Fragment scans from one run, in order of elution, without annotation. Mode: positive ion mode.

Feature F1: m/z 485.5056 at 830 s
197.0324 51
228.9965 23
255.1550 100
329.1623 36
369.0233 28
440.3517 22
443.1212 22
451.2905 31
465.2411 35
466.2639 26

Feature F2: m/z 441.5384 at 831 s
159.1008 80
175.1033 67
189.1645 67
201.1615 62
227.0763 68
235.0882 66
271.1344 71
287.1434 68
422.2235 75
423.3079 100

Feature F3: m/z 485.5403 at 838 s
360.0813 26
370.0923 30
429.1898 47
439.3218 73
443.2654 39
445.1257 31
466.1402 53
467.2352 100
468.2852 56
469.2236 39

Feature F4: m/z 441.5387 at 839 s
198.0255 55
216.0775 31
233.1416 41
257.0486 33
397.2433 39
405.3354 59
422.2678 36
423.3029 100
424.2036 44
424.4385 49

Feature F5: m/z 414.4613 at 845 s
170.1133 10
196.1106 4
214.0763 6
227.1441 5
301.1165 6
340.2563 4
386.1881 6
395.3202 17
396.2648 100
397.2266 31

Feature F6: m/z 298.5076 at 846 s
113.1428 28
147.1782 17
184.0696 38
225.1073 56
226.0672 100
239.0844 35
257.2713 18
261.3028 31
277.7366 36
279.1245 23

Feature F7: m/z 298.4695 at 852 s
157.9905 59
173.2092 74
177.2122 34
200.1158 100
225.1470 28
229.1468 47
240.1155 36
262.2717 96
268.2260 82
280.9589 45

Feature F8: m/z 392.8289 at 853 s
113.0973 11
149.0190 100
149.9958 8
166.9823 24
259.7079 3
260.0655 13
260.7126 7
279.0504 45
281.1816 7
375.3506 4

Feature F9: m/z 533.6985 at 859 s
195.0622 100
196.0930 16
251.0665 97
252.0473 11
277.0587 22
339.3389 34
340.2639 21
435.3091 12
517.2158 12
531.4451 14

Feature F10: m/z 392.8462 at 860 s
113.0772 12
149.0182 100
149.9655 9
167.0229 29
260.2305 15
260.8463 12
268.1229 72
269.1614 17
279.0388 67
281.1497 17

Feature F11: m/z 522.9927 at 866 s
268.1988 2
270.3033 64
271.3009 14
297.2139 2
298.3533 100
299.3155 12
351.3656 2
459.3430 4
483.3050 2
506.0845 3

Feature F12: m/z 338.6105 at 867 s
121.0948 10
135.0875 11
149.1391 11
163.1368 9
177.1584 9
191.1502 8
303.3175 87
304.3076 22
321.2856 100
322.2758 19

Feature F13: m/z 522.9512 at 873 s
271.3094 20
297.2999 17
298.3217 100
322.1320 16
351.2048 20
465.3685 22
477.2725 20
503.2994 20
505.4111 24
506.3511 15

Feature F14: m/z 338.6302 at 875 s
135.0898 7
163.1237 9
177.1218 12
195.1774 9
207.1202 7
268.2065 11
303.2753 79
304.2977 11
321.2941 100
322.2219 11

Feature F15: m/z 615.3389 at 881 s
270.9878 38
356.0580 38
356.9944 92
359.0350 39
415.1530 38
557.3302 100
595.3834 70
596.3558 50
597.3470 42
613.3450 70

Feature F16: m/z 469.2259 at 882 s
177.1237 10
239.1613 8
283.1312 16
427.1491 9
449.3330 11
450.3409 18
451.2856 46
452.0757 9
452.3571 13
467.2039 100

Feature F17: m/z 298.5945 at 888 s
199.1781 18
203.0537 25
219.1466 14
238.9592 19
252.1156 60
252.7406 41
252.9555 46
268.2768 100
279.1473 22
285.0844 56

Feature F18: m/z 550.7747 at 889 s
177.0529 3
227.1967 3
283.1542 4
296.3563 3
298.3623 100
299.3712 21
505.3899 5
531.3063 4
533.2560 6
535.3600 53

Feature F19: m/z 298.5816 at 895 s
109.1470 45
111.1160 59
173.0483 5
256.1773 13
289.1156 100

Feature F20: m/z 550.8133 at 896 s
298.3267 100
299.3501 14
343.1528 7
393.1302 6
489.3517 6
504.9457 6
505.3323 11
532.3126 7
533.2656 15
535.3700 22

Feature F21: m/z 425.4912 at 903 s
239.0718 22
254.9699 12
282.1364 14
308.3819 12
357.0927 15
365.1693 21
367.1711 12
406.2502 16
407.2267 100
408.1236 25

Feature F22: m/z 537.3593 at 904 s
195.0856 14
197.0667 16
213.0424 12
255.1090 100
441.1655 12
491.2108 20
491.4173 19
496.2276 17
497.2530 29
519.2043 16

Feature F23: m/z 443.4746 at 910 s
261.0995 67
299.1053 37
363.1623 38
385.2800 100
397.2453 41
399.2623 40
424.3291 38
425.3754 70
426.3485 53
427.2114 63

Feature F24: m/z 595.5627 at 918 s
255.1034 41
271.1545 19
313.1952 100
314.1218 12
315.1005 6
437.3218 5
552.3717 5
577.2252 16
579.3411 8
593.3428 5

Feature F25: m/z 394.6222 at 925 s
134.0919 100
135.1226 10
170.1712 3
251.1551 2
252.0758 2
268.1288 5
282.1892 6
322.2395 26
323.2588 36
324.2253 11

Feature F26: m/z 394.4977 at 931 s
134.0930 32
199.1140 7
227.0819 6
251.1381 7
267.1062 22
268.1077 100
269.1773 33
323.2137 16
335.2102 12
336.2368 7

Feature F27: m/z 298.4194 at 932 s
147.1469 44
179.1468 72
185.0528 37
195.2092 35
212.1470 39
224.0842 42
227.2147 56
252.8052 100
271.2405 50
280.8824 29

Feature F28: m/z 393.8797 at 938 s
134.0938 63
199.0934 8
267.1633 22
268.1390 100
269.1326 30
309.1412 8
322.2256 27
323.2230 24
335.2515 12
336.2451 13

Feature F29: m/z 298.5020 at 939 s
181.8661 38
205.0845 46
251.2403 44
253.0217 29
254.2721 42
256.2718 35
268.7407 88
278.7739 100
280.0217 67
292.0530 67

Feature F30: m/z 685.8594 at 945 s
371.2730 24
387.3014 23
429.1955 100
431.1896 31
569.3196 21
599.3363 25
618.5536 22
650.5553 23
667.2557 29
668.5469 31

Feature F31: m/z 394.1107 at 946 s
134.1109 100
135.0853 11
199.1227 10
267.1860 11
268.1119 77
269.1624 29
282.1926 10
322.2716 25
323.2623 46
377.2997 11

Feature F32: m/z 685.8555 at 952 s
313.1707 7
329.1246 11
371.1826 25
372.2539 6
387.0813 11
429.2592 100
430.2933 17
431.2701 8
599.1913 9
683.3928 6

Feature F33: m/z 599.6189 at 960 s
349.1978 100
455.2488 14
459.3062 23
530.4515 13
531.2510 21
532.3182 19
555.2388 12
563.2713 16
582.2036 17
597.9374 15

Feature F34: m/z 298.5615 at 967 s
111.1466 100
130.1472 57
131.0829 29
278.9089 82

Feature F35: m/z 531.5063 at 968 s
195.0988 9
349.1370 17
435.3670 13
485.3928 13
493.3996 100
494.3343 54
511.3942 9
512.3568 14
513.3069 13
529.3811 15

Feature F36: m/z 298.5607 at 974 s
138.0525 10
173.0195 15
252.0847 68
253.1275 100
268.3260 45
270.1769 15
282.2407 39

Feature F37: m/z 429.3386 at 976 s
309.2758 36
310.3655 12
311.2582 100
371.2304 14
383.2113 10
387.1461 8
410.3354 27
411.2384 20
412.2373 78
427.2143 9

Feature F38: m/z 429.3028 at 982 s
261.1661 15
301.1026 12
309.2626 52
311.2432 100
371.2752 14
385.2314 12
394.2609 13
410.2389 18
411.2346 30
412.2435 57

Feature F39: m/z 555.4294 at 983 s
313.1477 32
371.1912 37
461.2946 19
509.2289 23
511.2747 23
519.4122 100
536.3615 25
537.3573 48
539.3333 31
553.3828 20

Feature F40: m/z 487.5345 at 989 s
245.2014 35
305.0780 100
429.3064 87
431.2471 38
445.3250 25
468.2602 40
469.2812 44
470.4390 30
471.2070 45
485.3767 49

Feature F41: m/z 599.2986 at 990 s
313.1223 53
415.2317 47
553.3518 57
554.2258 46
580.4019 51
581.2681 81
583.1742 46
595.4456 52
596.9947 95
597.3857 100

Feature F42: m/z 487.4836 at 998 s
229.1326 31
264.0985 55
305.0928 100
315.1736 46
429.3095 83
441.2126 42
445.2326 53
469.2477 40
471.2990 54
485.3482 89

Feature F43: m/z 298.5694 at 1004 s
162.0516 17
180.9779 4
239.1409 11
250.1141 22
280.8971 100

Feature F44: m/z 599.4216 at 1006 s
317.1584 100
371.1404 45
415.1556 39
436.1993 65
437.3654 38
553.3634 38
555.2831 76
580.3141 41
581.2795 55
597.3989 76

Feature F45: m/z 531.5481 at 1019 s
195.0568 42
251.0892 80
349.1712 100
362.9540 42
473.2752 73
484.1819 49
485.2065 55
487.3256 81
512.4335 49
515.2131 51

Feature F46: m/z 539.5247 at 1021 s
256.2271 18
283.1994 14
325.1064 100
326.1650 28
327.1805 35
477.3793 15
495.3100 20
521.2384 17
521.4825 14
523.3364 34

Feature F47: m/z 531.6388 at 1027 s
195.0210 37
349.1147 100
362.8122 31
403.2024 40
448.1815 35
473.3463 44
485.1177 33
495.4398 32
514.4835 56
515.3140 88

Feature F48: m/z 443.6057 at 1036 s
261.0736 100
311.3015 25
312.2632 27
357.1628 29
363.2814 27
385.1669 32
401.2237 28
424.1487 34
425.3005 24
427.2711 55

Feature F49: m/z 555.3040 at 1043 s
283.1692 37
327.1925 86
371.1538 80
509.3180 65
511.3119 82
535.3029 38
536.3439 55
537.3914 74
538.4377 49
539.3292 100

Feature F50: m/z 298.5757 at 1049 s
126.9598 43
217.1465 59
252.8653 95
253.1939 5
255.1781 100
269.2711 54
270.2075 27
275.0534 59

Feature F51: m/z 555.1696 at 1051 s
327.1407 74
371.2133 95
385.2896 33
405.2691 31
509.2414 31
510.5192 29
511.3041 69
536.3521 33
537.3416 83
539.2877 100

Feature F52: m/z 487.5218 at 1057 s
264.1168 62
301.2708 46
305.0987 88
415.2990 49
429.2375 67
437.3516 48
439.4641 52
443.2361 68
469.2796 100
471.2572 65

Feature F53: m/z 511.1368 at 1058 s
227.0235 35
283.1360 45
327.1191 74
442.7570 52
465.2976 63
467.1921 27
491.4222 55
493.2446 32
495.2919 100
509.0928 32

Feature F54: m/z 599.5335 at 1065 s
415.1795 59
429.3724 40
500.1937 42
509.2709 37
524.4919 41
531.3378 38
553.4651 45
555.2009 95
563.0547 42
581.2822 100

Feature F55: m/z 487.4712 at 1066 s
203.1376 45
305.1227 100
315.1258 51
429.2957 39
467.3119 50
468.0627 78
469.2360 80
471.1291 55
473.2083 65
485.3851 48

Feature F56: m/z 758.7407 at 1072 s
266.9360 75
300.0525 44
428.9524 100
478.3163 44
693.4305 69
695.4282 49
710.2277 43
712.4179 45
738.3620 46
738.6100 51

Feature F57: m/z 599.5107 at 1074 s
553.2852 48
555.3320 56
557.2260 36
559.2067 47
577.3137 44
579.7858 42
580.3776 59
581.3773 100
583.2881 39
597.3727 38

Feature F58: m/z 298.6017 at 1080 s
239.1467 56
243.2406 34
256.8032 44
261.2056 40
268.3342 37
273.8030 29
279.0573 100
281.1816 39
282.9913 38
283.9115 39

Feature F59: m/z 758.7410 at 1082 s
271.2348 72
429.0443 100
475.1788 85
496.2529 89
693.5923 70
709.8199 68
717.3354 74
739.3328 77
740.2515 76
756.4193 72

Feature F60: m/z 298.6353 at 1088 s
123.0532 60
128.9901 46
135.0531 32
172.9593 47
197.9595 61
255.8011 57
277.2723 41
279.1655 97
280.8381 100
282.1448 70

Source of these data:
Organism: Fungi
Instrument: amaZon X
Preparation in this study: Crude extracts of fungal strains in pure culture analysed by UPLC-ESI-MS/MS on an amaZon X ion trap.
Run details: material: crude extract of pure fungal culture; method: UPLC-ESI-MS/MS, amaZon X; setting: root endosphere isolate
Title: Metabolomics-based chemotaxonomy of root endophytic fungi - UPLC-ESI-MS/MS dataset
